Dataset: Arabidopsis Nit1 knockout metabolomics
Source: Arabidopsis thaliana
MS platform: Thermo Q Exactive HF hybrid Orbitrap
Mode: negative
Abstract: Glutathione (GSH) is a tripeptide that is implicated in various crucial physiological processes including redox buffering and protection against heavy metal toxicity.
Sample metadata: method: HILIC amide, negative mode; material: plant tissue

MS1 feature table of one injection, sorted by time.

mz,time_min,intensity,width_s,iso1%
584.325,9.41,1.2e6,3,17
209.066,9.41,1.1e6,8,6
619.306,9.41,9.9e5,3,23
163.060,9.41,8.5e5,4,3
154.998,9.41,8.4e5,3,-
445.193,9.41,7.8e5,4,19
567.334,9.41,6.1e5,2,26
393.222,9.41,5.7e5,2,-
253.057,9.41,5.1e5,3,-
105.018,9.41,5.0e5,4,-
410.212,9.41,4.0e5,3,-
695.441,9.41,3.1e5,2,-
369.198,9.41,2.5e5,3,-
146.965,9.42,1.0e6,4,-
241.092,9.43,3.0e5,4,-
299.096,9.43,2.8e5,4,-
115.003,9.44,2.6e6,14,-
147.029,9.44,1.6e6,14,-
357.000,9.44,5.4e5,5,-
89.023,9.44,5.0e5,10,-
71.012,9.44,3.5e5,21,-
241.012,9.45,9.4e5,2,8
254.016,9.45,4.4e5,10,-
566.158,9.45,2.0e6,3,20
503.162,9.45,4.0e5,2,21
549.168,9.46,3.4e6,2,21
184.985,9.46,1.5e6,4,-
601.140,9.46,1.4e6,3,22
231.932,9.46,6.1e5,6,-
207.051,9.46,5.6e5,9,11
135.029,9.47,2.7e6,10,4
101.023,9.47,8.9e5,29,-
273.038,9.47,7.7e5,2,8
207.014,9.47,7.3e5,5,-
78.958,9.48,7.8e5,5,-
274.105,9.48,2.6e5,2,-
145.097,9.49,1.3e6,2,7
321.047,9.49,2.5e5,3,-
237.062,9.50,8.4e5,25,-
176.935,9.50,6.9e5,7,-
194.946,9.51,1.3e6,7,-
159.964,9.52,6.5e5,6,-
314.906,9.52,2.9e5,6,-
229.012,9.52,2.7e5,3,-
181.947,9.53,5.3e5,12,-
146.965,9.54,2.8e6,3,-
134.017,9.54,1.5e6,5,-
151.006,9.54,8.5e5,7,5
78.958,9.54,6.8e5,4,-
175.024,9.54,6.7e5,9,-
159.964,9.54,6.2e5,11,-
89.023,9.54,4.6e5,14,-
217.992,9.54,4.5e5,2,-
87.007,9.54,3.8e5,31,-
135.017,9.54,3.7e5,14,-
111.008,9.54,3.1e5,18,-
216.928,9.54,2.9e5,6,-
250.018,9.54,2.9e5,2,-
132.985,9.54,2.8e5,15,-
131.082,9.55,3.9e6,2,6
258.039,9.55,3.4e6,2,5
294.083,9.55,4.7e5,6,-
133.042,9.55,2.5e5,6,-
357.000,9.56,1.1e6,5,7
149.045,9.56,9.0e5,8,-
519.053,9.57,2.8e5,4,17
112.984,9.59,5.0e5,8,-
289.033,9.60,1.3e6,4,8
78.958,9.60,4.4e5,6,-
422.088,9.61,6.1e5,2,17
151.006,9.63,5.9e5,7,-
128.034,9.64,2.0e6,10,-
223.046,9.64,3.6e5,16,-
404.105,9.65,2.5e6,2,12
387.115,9.65,1.6e6,2,15
439.087,9.65,7.0e5,2,17
341.109,9.65,5.4e5,2,13
134.017,9.67,7.9e5,10,-
342.088,9.67,4.0e5,4,17
147.029,9.67,8.9e5,16,-
129.018,9.67,4.1e5,16,-
540.055,9.67,3.9e5,2,18
662.103,9.68,5.6e5,3,23
325.078,9.68,3.8e5,3,14
96.968,9.71,2.6e6,5,-
78.958,9.71,3.6e5,10,-
453.067,9.71,2.7e5,4,16
357.000,9.71,1.2e6,4,7
615.119,9.71,7.2e5,3,22
322.018,9.71,6.9e5,4,-
301.020,9.71,3.6e5,14,15
399.046,9.71,3.3e5,2,-
344.000,9.71,2.8e5,4,-
519.053,9.72,3.4e6,3,14
500.102,9.73,2.9e5,2,-
355.089,9.74,1.6e6,5,14
135.029,9.74,9.1e5,3,-
593.090,9.75,1.8e6,2,16
114.932,9.75,3.1e5,1,-
689.156,9.75,2.8e5,2,-
667.127,9.75,1.7e6,2,21
83.265,9.75,2.6e5,2,-
114.932,9.77,2.1e6,2,-
447.004,9.77,1.8e6,2,10
334.975,9.77,9.6e5,2,9
372.967,9.77,5.0e5,2,-
308.996,9.77,4.5e5,2,-
113.935,9.77,3.9e5,2,-
320.959,9.77,3.0e5,2,-
96.968,9.80,2.3e6,2,-
269.055,9.80,1.5e6,4,8
132.029,9.80,1.0e6,5,-
112.984,9.80,6.3e5,18,2
221.030,9.81,1.3e6,5,8
135.029,9.81,8.8e5,3,5
149.045,9.81,7.1e5,10,-
129.018,9.81,4.1e5,6,-
319.031,9.81,3.4e5,5,-
111.008,9.81,2.8e5,5,-
302.136,9.81,2.6e5,6,-
128.034,9.82,1.9e6,8,-
275.041,9.82,7.0e5,5,-
261.073,9.82,3.9e5,6,11
301.020,9.82,2.8e5,5,-
606.076,9.83,9.2e5,2,19
89.023,9.83,3.3e5,9,-
112.985,9.83,5.0e5,3,-
146.965,9.84,2.0e6,5,-
209.030,9.84,1.8e6,4,-
289.116,9.85,5.6e5,2,-
174.955,9.85,3.1e5,20,-
318.998,9.86,5.1e5,3,-
95.803,9.88,2.8e5,3,-
195.926,9.89,3.4e6,4,-
97.958,9.89,2.6e6,4,-
79.956,9.89,5.5e5,4,-
198.918,9.89,4.3e5,3,-
97.221,9.89,3.8e5,2,-
96.697,9.89,3.8e5,2,-
178.912,9.89,3.1e5,3,-
259.840,9.89,2.9e5,4,-
195.676,9.89,2.6e5,3,-
176.916,9.89,3.6e6,3,-
314.877,9.89,6.3e5,5,-
232.883,9.89,5.1e5,5,-
218.905,9.89,3.8e5,5,-
198.927,9.89,3.4e5,3,-
194.182,9.89,2.8e5,3,-
535.038,9.90,2.6e5,2,-
133.013,9.91,3.0e6,2,-
194.875,9.92,4.4e5,3,-
330.842,9.92,3.0e5,4,-
336.859,9.93,6.6e5,5,-
101.023,9.94,9.5e5,15,-
115.003,9.94,5.8e5,3,-
89.023,9.94,2.7e5,14,-
184.985,9.95,3.7e5,3,-
181.937,9.95,2.5e5,2,-
318.998,9.96,1.0e6,2,-
282.953,9.96,7.4e5,2,-
306.998,9.96,6.7e5,2,-
147.029,9.96,6.3e5,4,-
209.030,9.96,5.3e5,3,4
149.045,9.96,5.1e5,3,-
135.029,9.96,4.1e5,3,-
259.013,9.96,3.8e5,2,-
112.936,9.96,3.0e5,4,-
231.932,9.96,2.9e5,3,-
191.019,9.97,2.4e6,2,9
128.034,9.97,1.8e6,8,-
96.968,9.97,1.3e6,3,-
195.050,9.97,1.2e6,3,6
293.019,9.97,5.4e5,2,-
359.041,9.97,4.2e5,1,-
221.030,9.97,4.1e5,3,-
247.046,9.97,2.7e5,2,-
275.041,9.97,5.8e5,2,-
259.023,9.97,5.6e5,3,7
175.024,9.97,3.8e5,2,-
301.020,9.97,2.8e5,2,-
164.934,9.99,2.7e5,5,17
289.949,10.00,3.7e6,2,29
175.968,10.00,3.3e6,2,11
302.136,10.00,2.6e6,3,12
272.959,10.00,2.4e6,3,24
114.988,10.00,2.1e6,2,3
130.983,10.00,1.3e6,3,2
418.043,10.00,5.9e5,3,17
165.939,10.00,3.6e5,3,7
115.988,10.00,2.7e5,4,-
100.932,10.00,2.6e5,7,-
324.105,10.01,3.9e5,3,22
284.125,10.01,3.8e5,2,11
386.940,10.01,3.2e5,3,35
148.968,10.01,3.0e5,3,14
182.929,10.02,8.1e5,5,13
112.985,10.03,4.1e5,1,-
133.013,10.04,6.8e5,2,-
425.081,10.05,2.6e5,2,17
96.968,10.05,1.1e6,6,-
128.034,10.06,1.7e6,4,-
187.860,10.06,6.5e5,4,-
240.902,10.06,4.4e5,4,-
189.857,10.06,4.0e5,4,7
213.883,10.06,2.9e5,4,-
132.029,10.06,2.7e5,6,-
214.880,10.07,1.2e6,5,13
241.899,10.07,1.0e6,5,-
243.899,10.07,8.6e5,4,-
245.895,10.07,3.6e5,3,-
165.040,10.11,3.1e6,13,6
611.146,10.11,1.5e6,3,27
195.051,10.11,1.4e6,5,6
191.019,10.11,1.4e6,5,7
275.041,10.11,5.8e5,3,12
209.030,10.11,4.7e5,5,9
132.029,10.11,4.3e5,5,7
147.029,10.11,4.0e5,13,6
175.024,10.11,3.7e5,14,9
115.003,10.11,3.4e5,5,6
254.015,10.11,6.0e5,23,-
96.968,10.15,1.1e6,11,-
115.003,10.20,3.5e5,5,-
184.985,10.21,4.2e5,16,4
132.029,10.24,3.5e5,8,-
115.003,10.27,3.3e5,4,-
149.045,10.27,2.6e5,14,-
168.886,10.30,3.3e5,10,-
128.034,10.31,1.7e6,9,-
243.899,10.31,1.2e6,15,-
101.023,10.31,8.6e5,7,-
304.914,10.40,4.7e5,16,8
208.936,10.41,8.5e5,40,-
101.023,10.41,8.2e5,6,-
321.904,10.41,3.8e5,19,5
146.961,10.41,3.0e5,8,-
338.895,10.41,2.8e5,22,-
191.946,10.46,9.2e5,47,-
96.968,10.47,8.0e5,13,-
170.832,10.47,4.9e5,29,7
213.883,10.47,4.1e5,27,-
162.838,10.47,3.7e5,26,2
160.841,10.47,3.6e5,26,-
168.836,10.47,3.2e5,29,-
191.855,10.56,2.9e5,154,-
187.860,10.57,2.9e6,160,-
141.867,10.57,3.1e5,26,-
189.857,10.59,1.8e6,163,-
128.034,10.59,1.8e6,12,-
101.023,10.59,9.2e5,11,-
240.902,10.59,7.9e5,79,-
245.895,10.70,4.9e5,213,-
197.852,10.71,1.3e6,65,-
195.855,10.71,1.1e6,67,-
101.023,10.71,9.0e5,11,-
199.849,10.71,6.7e5,65,-
201.847,10.71,2.7e5,64,-
96.968,10.72,7.2e5,4,-
170.883,10.73,3.2e5,37,-
112.985,10.76,5.1e5,5,-
141.867,10.76,2.8e5,4,-
96.968,10.79,7.2e5,13,-
128.034,10.80,1.6e6,4,-
101.023,10.85,9.0e5,17,-
128.034,10.88,1.6e6,24,-
112.984,10.88,5.9e5,17,-
141.867,10.88,2.6e5,29,-
133.013,10.97,1.1e6,33,5
191.019,10.97,2.0e6,124,7
224.909,10.97,5.6e5,126,-
132.867,10.97,2.6e5,27,-
132.867,11.10,2.5e5,3,-
96.968,11.14,6.4e5,5,-
132.867,11.25,2.6e5,9,-
128.034,11.28,1.6e6,14,-
101.023,11.28,9.5e5,4,-
222.874,11.28,5.0e5,92,-
224.871,11.28,4.4e5,92,-
132.867,11.28,3.0e5,3,-
112.984,11.36,5.5e5,9,-
101.023,11.38,9.3e5,9,-
132.867,11.42,2.8e5,5,-
122.893,11.45,2.7e5,56,-
132.867,11.46,3.1e5,2,-
128.034,11.49,1.6e6,7,-
168.886,11.49,1.4e6,62,-
101.023,11.49,9.3e5,5,-
133.013,11.49,6.1e5,9,-
101.023,11.57,8.3e5,5,-
112.984,11.58,6.1e5,12,-
132.867,11.59,3.2e5,8,-
154.973,11.61,2.7e5,23,-
190.928,11.64,5.3e5,98,2
132.867,11.64,3.1e5,5,-
133.013,11.65,6.0e5,4,-
101.023,11.66,9.1e5,5,-
146.938,11.66,4.7e5,79,-
213.916,11.66,2.7e5,84,-
152.978,11.66,2.5e5,31,-
195.905,11.67,2.8e6,83,2
239.904,11.67,1.4e6,86,1
180.973,11.67,8.9e5,36,-
212.884,11.67,7.4e5,106,-
178.977,11.67,6.6e5,37,-
186.897,11.67,3.1e5,125,-
168.886,11.68,1.4e6,9,-
206.972,11.68,4.3e5,37,-
154.973,11.73,2.8e5,16,-
112.984,11.74,5.5e5,13,-
132.867,11.76,3.1e5,5,-
101.023,11.78,6.7e5,2,-
132.867,11.88,3.2e5,2,-
103.919,11.88,3.1e5,49,-
216.877,11.89,3.3e6,125,3
168.886,11.89,1.5e6,45,-
170.883,11.89,4.6e5,102,-
101.023,11.94,8.5e5,11,-
128.034,11.95,1.7e6,32,-
132.867,11.95,3.4e5,5,-
122.893,11.95,3.3e5,71,-
215.880,11.95,2.5e5,142,-
141.867,11.95,2.6e5,52,-
112.985,12.01,5.6e5,3,-
146.938,12.01,3.7e5,23,-
134.864,12.01,2.6e5,127,-
101.023,12.04,8.7e5,9,-
112.984,12.05,5.7e5,6,-
132.867,12.07,3.6e5,5,-
101.023,12.09,7.2e5,2,-
96.968,12.11,4.1e5,8,-
132.867,12.24,3.0e5,11,-
141.867,12.28,2.6e5,13,-
141.867,12.42,2.7e5,43,-
275.997,12.42,2.4e5,92,-
128.034,12.42,1.8e6,26,-
96.968,12.47,3.7e5,2,-
101.023,12.50,7.7e5,12,-
112.984,12.51,5.8e5,6,-
96.969,12.51,3.4e5,4,-
168.886,12.52,1.0e6,20,-
112.985,12.54,5.2e5,2,4
112.985,12.57,5.3e5,3,-
133.013,12.62,9.2e5,68,-
96.969,12.69,2.6e5,3,-
132.867,12.74,2.4e5,6,-
96.968,12.75,3.2e5,2,-
96.968,12.78,2.8e5,4,-
162.939,12.91,3.6e5,35,-
91.002,12.92,2.1e6,260,-
96.968,12.92,3.0e5,8,-
112.984,12.92,5.6e5,9,-
161.045,12.94,2.5e5,46,-
128.034,12.95,1.9e6,17,6
168.886,12.95,6.3e5,8,-
96.968,12.96,2.8e5,2,-
96.968,13.05,2.7e5,7,-
112.984,13.15,5.5e5,4,-
101.023,13.20,5.7e5,2,-
112.984,13.25,5.1e5,4,-
133.013,13.33,7.6e5,17,-
128.034,13.34,1.9e6,12,-
231.943,13.34,1.4e6,105,-
316.921,13.34,7.3e5,81,-
401.899,13.34,4.9e5,74,-
417.873,13.34,2.9e5,64,-
101.023,13.43,6.1e5,3,-
112.984,13.52,5.0e5,4,-
128.034,13.54,1.8e6,8,-
112.985,13.55,4.1e5,1,-
128.034,13.59,2.0e6,8,-
101.023,13.59,6.0e5,12,-
128.034,13.72,1.9e6,4,-
101.023,13.72,5.5e5,14,-
112.984,13.72,4.4e5,5,-
128.034,13.79,1.8e6,3,-
112.985,13.82,4.2e5,2,-
100.932,13.85,2.4e5,2,-
119.946,13.87,2.5e5,5,-
100.932,13.94,2.8e5,5,-
112.985,13.95,3.7e5,1,-
100.932,13.95,2.9e5,1,-
119.946,13.97,2.5e5,6,-
100.932,14.02,3.1e5,5,-
100.932,14.06,3.8e5,2,-
128.034,14.09,2.0e6,10,-
162.939,14.09,8.1e5,56,-
101.023,14.09,5.0e5,9,-
100.932,14.09,3.5e5,4,-
119.946,14.09,2.8e5,2,-
128.034,14.16,1.7e6,2,-
119.946,14.17,2.8e5,2,-
119.946,14.21,2.9e5,2,-
128.034,14.21,1.8e6,3,-
112.984,14.21,4.2e5,20,-
91.003,14.22,1.9e6,2,-
128.034,14.25,1.9e6,2,-
133.013,14.25,4.7e5,2,-
116.927,14.29,3.0e5,12,-
119.946,14.30,3.6e5,6,-
128.034,14.30,1.9e6,3,-
